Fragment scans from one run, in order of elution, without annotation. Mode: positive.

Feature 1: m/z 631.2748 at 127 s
147.122	100
166.054	108
199.105	129
244.122	94
247.109	116
263.104	999
351.168	125
386.211	90
397.189	91
631.272	363

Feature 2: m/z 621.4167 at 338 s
126.960	76
140.067	89
227.930	101
355.194	100
389.172	77
450.039	84
455.979	87
526.500	89
540.004	122
621.417	999

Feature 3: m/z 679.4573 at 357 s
130.085	140
226.091	140
268.958	134
285.113	143
337.065	143
489.144	150
555.066	157
570.079	145
642.822	150
679.458	999

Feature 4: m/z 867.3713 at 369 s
453.166	999
454.168	279
455.167	126
456.162	43

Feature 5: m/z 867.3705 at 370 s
453.167	999
454.169	301
455.163	111

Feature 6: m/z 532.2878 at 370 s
107.090	40
118.085	69
119.084	71
303.136	47
375.201	45
437.192	999
438.196	560
439.199	125

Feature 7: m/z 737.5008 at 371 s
115.887	95
119.085	100
129.101	109
185.170	95
199.178	109
239.201	98
437.186	449
505.893	93
630.061	107
737.500	999

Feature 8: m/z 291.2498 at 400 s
135.080	121
145.059	121
203.107	300
217.155	99
219.141	210
228.129	97
233.154	297
234.158	108
249.184	999
250.192	198

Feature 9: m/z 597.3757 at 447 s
214.104	70
237.136	75
301.142	301
302.143	191
319.224	999
320.226	359
321.230	94
403.178	112
409.325	68
595.380	158

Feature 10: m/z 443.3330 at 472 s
87.042	107
105.069	108
120.085	119
130.158	119
239.023	97
283.256	103
341.332	94
342.205	93
406.214	94
443.333	999

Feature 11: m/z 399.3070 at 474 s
107.088	122
172.957	96
275.232	80
281.197	93
310.071	96
337.201	85
339.344	82
396.358	78
397.337	83
399.307	999

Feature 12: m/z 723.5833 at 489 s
100.949	97
102.097	98
341.059	103
541.424	90
578.523	94
579.510	120
607.390	175
663.447	218
685.431	999
686.437	491

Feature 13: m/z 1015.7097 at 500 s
254.076	113
258.816	126
349.273	169
355.275	116
496.852	113
663.439	113
685.435	999
686.432	543
687.445	310
829.889	145

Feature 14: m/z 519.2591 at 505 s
149.019	72
187.039	76
251.045	121
353.230	73
363.169	123
364.170	73
378.219	73
510.486	73
516.345	114
519.261	999

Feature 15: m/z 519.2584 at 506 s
195.108	115
210.876	96
213.101	117
251.049	241
307.113	224
308.106	180
313.200	98
363.169	153
516.354	98
519.261	999

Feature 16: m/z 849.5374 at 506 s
155.834	83
350.273	112
353.266	74
516.992	76
518.226	71
519.259	999
520.258	306
521.273	72
577.517	71
685.422	71

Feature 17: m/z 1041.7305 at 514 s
300.808	123
376.307	166
379.283	255
382.437	98
391.312	92
563.266	103
606.592	99
685.433	999
686.453	334
687.441	108

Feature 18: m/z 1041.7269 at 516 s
376.318	110
377.269	119
470.725	129
685.437	999
685.510	130
686.438	496
687.439	168
688.463	149
1010.927	129
1039.679	108

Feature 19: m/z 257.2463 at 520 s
104.053	109
129.036	127
130.070	105
141.008	105
147.067	188
149.058	142
175.062	999
186.055	111
188.072	195
227.127	109

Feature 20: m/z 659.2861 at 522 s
257.069	105
437.035	101
439.203	212
495.266	482
496.279	131
551.327	425
583.251	130
607.388	506
620.086	108
659.281	999

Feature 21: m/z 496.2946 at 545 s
71.973	79
138.126	90
156.950	70
181.052	94
244.180	87
258.266	74
346.304	70
431.336	103
463.331	77
496.294	999

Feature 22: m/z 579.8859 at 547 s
115.075	168
155.068	146
262.175	163
267.146	150
311.297	141
321.231	146
368.348	999
369.359	170
514.154	163
527.254	135

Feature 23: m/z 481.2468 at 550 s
215.179	122
228.228	118
235.044	120
308.145	113
369.742	118
373.144	151
421.207	143
425.180	281
462.420	118
481.247	999

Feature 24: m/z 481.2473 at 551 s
123.081	108
137.132	106
168.167	115
235.090	111
257.073	99
275.075	141
371.169	113
425.179	162
479.281	124
481.247	999

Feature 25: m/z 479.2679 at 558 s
95.093	108
160.119	112
163.063	116
176.063	158
184.886	112
375.285	106
423.285	120
431.322	128
432.281	108
479.270	999

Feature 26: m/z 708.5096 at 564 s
117.096	254
495.265	662
496.263	481
551.327	999
552.329	596
607.391	911
608.389	898
609.398	256
663.451	670
664.457	393

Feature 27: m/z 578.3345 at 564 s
117.086	117
131.076	126
182.080	107
282.257	108
411.269	96
479.228	101
537.301	98
543.410	103
576.777	103
578.335	999

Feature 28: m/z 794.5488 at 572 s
86.096	145
130.094	104
130.161	384
132.101	306
551.327	378
552.336	207
607.389	741
608.397	230
663.453	999
664.458	451

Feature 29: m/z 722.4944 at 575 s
495.265	139
551.326	275
552.325	125
577.518	84
579.528	82
607.389	178
608.392	97
663.449	141
685.433	999
686.439	123

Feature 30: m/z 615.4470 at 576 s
124.080	133
133.094	130
184.887	201
200.094	108
256.130	115
367.811	122
371.151	106
428.340	128
466.251	115
615.444	999

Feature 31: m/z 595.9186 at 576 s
166.092	951
188.108	729
210.113	666
302.853	587
310.310	999
311.309	666
328.340	587
462.263	634
551.435	563
569.308	587

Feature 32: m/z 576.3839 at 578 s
144.074	85
187.101	85
375.194	80
537.308	999
537.418	115
538.314	206
573.424	187
574.303	87
574.468	97
576.380	459

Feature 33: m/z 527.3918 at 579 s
85.008	81
87.040	105
96.086	90
110.100	97
184.891	175
305.300	91
347.176	110
486.489	92
525.272	114
527.391	999

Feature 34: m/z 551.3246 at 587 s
81.106	41
202.126	37
225.049	42
254.136	36
265.238	36
273.835	43
301.146	40
491.042	36
509.283	36
551.325	999

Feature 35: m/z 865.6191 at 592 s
87.014	156
89.058	129
133.090	220
199.130	172
230.075	143
260.159	201
280.693	135
401.336	133
470.526	133
865.619	999

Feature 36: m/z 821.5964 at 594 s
87.047	118
133.086	92
149.062	96
185.119	90
326.813	92
371.182	96
447.718	96
818.657	131
819.651	107
821.591	999

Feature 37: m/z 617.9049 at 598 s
87.044	250
99.081	294
117.091	430
157.124	359
184.886	318
216.177	232
581.557	235
615.444	479
615.576	377
617.900	999

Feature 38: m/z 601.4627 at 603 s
205.945	93
257.190	83
260.828	88
264.989	85
290.092	96
322.860	85
375.200	130
498.274	89
528.892	88
601.463	999

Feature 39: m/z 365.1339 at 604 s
113.136	793
176.031	793
200.077	825
205.193	951
223.127	920
239.185	888
304.196	999
345.830	967
349.320	777
357.174	856

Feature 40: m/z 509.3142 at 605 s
86.095	129
90.055	123
185.890	123
256.267	143
264.239	136
410.395	114
469.371	140
489.818	130
507.331	202
509.315	999

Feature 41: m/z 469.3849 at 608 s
99.884	79
137.137	88
139.074	83
198.971	179
311.066	93
331.324	79
424.891	83
467.324	83
467.382	97
469.388	999

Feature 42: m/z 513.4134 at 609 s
109.099	102
219.172	100
283.268	103
302.878	88
305.210	90
315.164	97
381.794	90
382.332	94
511.346	97
513.410	999

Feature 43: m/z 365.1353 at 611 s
110.044	985
123.048	842
137.060	999
183.187	985
190.206	842
196.071	785
199.962	757
248.069	671
275.120	885
363.163	757

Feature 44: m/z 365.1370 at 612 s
93.080	732
95.085	554
107.080	564
121.102	653
123.028	663
141.979	554
184.171	594
240.236	504
278.185	623
324.324	999

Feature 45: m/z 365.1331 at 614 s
171.061	707
172.087	999
183.189	907
184.886	692
223.006	584
265.090	738
285.288	953
294.102	630
324.331	738
349.320	876

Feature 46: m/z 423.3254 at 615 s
81.067	62
86.102	57
162.997	55
199.128	56
221.101	53
377.203	55
391.264	80
407.291	106
421.179	60
423.325	999

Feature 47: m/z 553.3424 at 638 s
133.091	140
385.172	162
497.280	694
498.277	297
499.277	143
550.631	999
551.355	279
551.542	136
551.633	389
553.346	154

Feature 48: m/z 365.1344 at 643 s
121.062	825
161.015	680
162.051	941
167.144	840
180.095	724
185.928	811
243.180	999
324.326	796
349.336	912
363.320	666

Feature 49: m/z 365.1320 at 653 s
95.087	588
167.044	577
173.985	555
183.184	633
194.132	688
221.807	688
226.955	621
279.099	588
285.290	555
365.137	999

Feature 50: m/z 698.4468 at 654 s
86.096	638
157.102	638
226.949	809
243.943	723
271.975	704
396.732	695
646.359	761
679.415	676
695.471	866
698.454	999

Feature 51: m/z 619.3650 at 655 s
313.178	214
332.338	144
343.162	152
381.379	134
481.189	134
510.279	190
553.401	136
616.583	154
617.387	200
619.367	999

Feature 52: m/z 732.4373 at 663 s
161.119	164
207.140	147
262.168	166
363.162	147
526.269	275
676.375	147
699.445	152
699.965	150
730.535	154
732.436	999

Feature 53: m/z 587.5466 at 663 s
90.976	104
157.085	117
218.912	115
253.236	104
312.195	120
466.159	117
573.397	112
584.376	112
584.614	143
587.546	999

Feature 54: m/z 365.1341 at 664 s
100.114	715
162.046	490
183.183	539
184.889	598
256.266	490
312.325	999
324.327	950
324.355	509
352.152	598
357.325	646

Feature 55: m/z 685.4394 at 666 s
138.903	150
222.944	162
243.951	150
332.278	143
371.175	178
403.296	164
588.392	197
615.509	266
683.433	435
685.435	999

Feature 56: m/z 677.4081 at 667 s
186.124	143
215.121	135
229.215	131
279.155	234
388.896	167
511.266	157
591.366	143
661.458	129
675.513	173
677.411	999

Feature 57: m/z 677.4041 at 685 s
177.069	160
217.922	155
252.017	160
329.271	173
352.718	170
475.970	158
511.712	178
674.436	165
675.471	193
677.411	999

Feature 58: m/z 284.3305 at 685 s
146.059	166
147.066	134
160.033	98
174.059	137
175.062	422
186.054	999
187.056	303
188.069	182
202.080	182
212.069	98

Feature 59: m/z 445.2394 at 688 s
149.102	127
176.064	356
184.887	202
295.191	130
315.146	136
341.197	248
387.187	140
400.246	263
443.291	270
445.238	999

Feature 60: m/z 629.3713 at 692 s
157.077	99
183.082	106
212.087	102
237.069	120
301.277	108
317.834	102
361.237	99
389.164	102
610.613	109
629.375	999

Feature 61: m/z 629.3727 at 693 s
101.061	33
117.100	41
176.071	40
212.134	32
226.951	32
265.187	34
291.263	32
339.164	34
626.405	32
629.371	999

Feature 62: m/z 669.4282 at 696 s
87.046	112
157.107	75
261.175	76
398.927	85
607.388	83
629.372	999
630.374	659
631.376	77
647.390	72
667.564	91

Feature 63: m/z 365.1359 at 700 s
90.978	695
155.081	840
158.967	753
183.183	767
184.886	898
186.895	825
222.107	840
331.274	883
358.397	999
363.196	811

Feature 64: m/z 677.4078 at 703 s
188.958	170
369.891	167
455.192	226
552.429	151
611.095	184
623.368	158
639.015	200
675.404	203
675.449	193
677.409	999

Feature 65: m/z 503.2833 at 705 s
82.988	146
162.048	108
165.088	129
199.097	110
320.864	157
399.229	142
403.231	127
429.291	131
501.367	190
503.279	999

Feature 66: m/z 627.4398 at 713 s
117.095	449
176.068	199
186.124	186
216.918	220
274.184	197
530.370	369
530.463	189
586.443	999
587.446	268
625.291	268

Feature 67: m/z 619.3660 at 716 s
233.164	169
253.148	166
255.151	164
482.450	148
515.312	154
520.478	166
530.373	151
573.358	226
590.566	151
619.366	999

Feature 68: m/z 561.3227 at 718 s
82.946	122
120.995	143
226.952	151
366.282	139
516.311	182
559.290	185
559.374	999
559.515	390
559.584	155
561.323	589

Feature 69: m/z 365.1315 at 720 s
90.976	999
152.879	455
155.154	820
158.966	598
162.043	562
247.132	500
275.114	473
306.153	490
363.164	722
365.127	571

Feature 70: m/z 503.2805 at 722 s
175.030	109
184.898	109
253.144	119
298.021	124
299.268	107
371.160	283
411.259	149
457.276	131
501.326	178
503.282	999

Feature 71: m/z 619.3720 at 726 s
95.089	117
130.161	122
176.066	134
216.915	128
269.247	113
437.220	119
611.942	122
616.495	144
616.565	130
619.368	999

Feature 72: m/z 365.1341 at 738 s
90.976	632
111.076	691
122.095	999
184.187	764
185.008	838
250.168	838
278.188	940
283.123	955
324.323	691
349.176	955

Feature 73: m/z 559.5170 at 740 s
90.977	245
164.919	230
226.980	227
296.826	253
387.394	256
419.259	245
425.337	245
509.360	264
515.317	379
559.513	999

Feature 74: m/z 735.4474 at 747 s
158.958	234
226.946	301
227.963	170
312.040	180
342.047	147
438.240	154
664.964	156
698.471	166
733.528	365
735.440	999

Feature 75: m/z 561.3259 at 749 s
101.061	185
135.003	248
282.279	299
307.144	185
371.162	253
473.464	185
515.326	179
559.389	563
559.517	678
561.323	999

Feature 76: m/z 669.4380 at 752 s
87.047	150
132.102	182
226.949	219
404.745	148
409.780	150
470.289	157
586.501	157
666.392	157
667.517	196
669.438	999

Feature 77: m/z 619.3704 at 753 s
90.976	101
165.080	115
226.956	111
230.097	100
366.226	100
573.403	101
616.598	113
617.383	107
617.427	160
619.366	999

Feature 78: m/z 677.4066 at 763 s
90.978	199
111.082	252
186.120	169
194.021	193
273.219	187
288.151	205
298.271	172
437.482	190
674.444	172
677.403	999

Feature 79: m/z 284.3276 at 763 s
146.059	138
146.087	156
159.071	154
174.056	162
175.062	619
175.090	140
186.054	999
187.059	180
188.068	262
200.071	207

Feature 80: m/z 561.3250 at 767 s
140.044	160
161.016	184
238.832	178
536.344	212
543.309	181
558.290	181
558.509	197
559.381	999
559.524	456
561.328	818

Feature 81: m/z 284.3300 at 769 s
104.055	81
146.059	152
147.067	120
158.055	100
161.046	75
175.065	149
186.055	999
188.070	104
200.081	97
284.331	125

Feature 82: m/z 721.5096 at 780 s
389.260	56
495.270	79
496.272	66
551.331	136
552.340	68
607.393	150
663.453	89
685.437	999
686.446	69
719.535	95

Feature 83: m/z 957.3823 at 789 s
90.976	125
158.960	238
186.118	127
226.952	999
252.874	145
294.221	96
294.937	381
296.938	99
296.996	98
685.424	400

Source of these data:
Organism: Pseudomonas aeruginosa
Instrument: maXis
Preparation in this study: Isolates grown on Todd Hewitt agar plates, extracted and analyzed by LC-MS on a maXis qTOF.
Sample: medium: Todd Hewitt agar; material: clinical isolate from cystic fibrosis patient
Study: CF Strains Todd Hewitt Agar
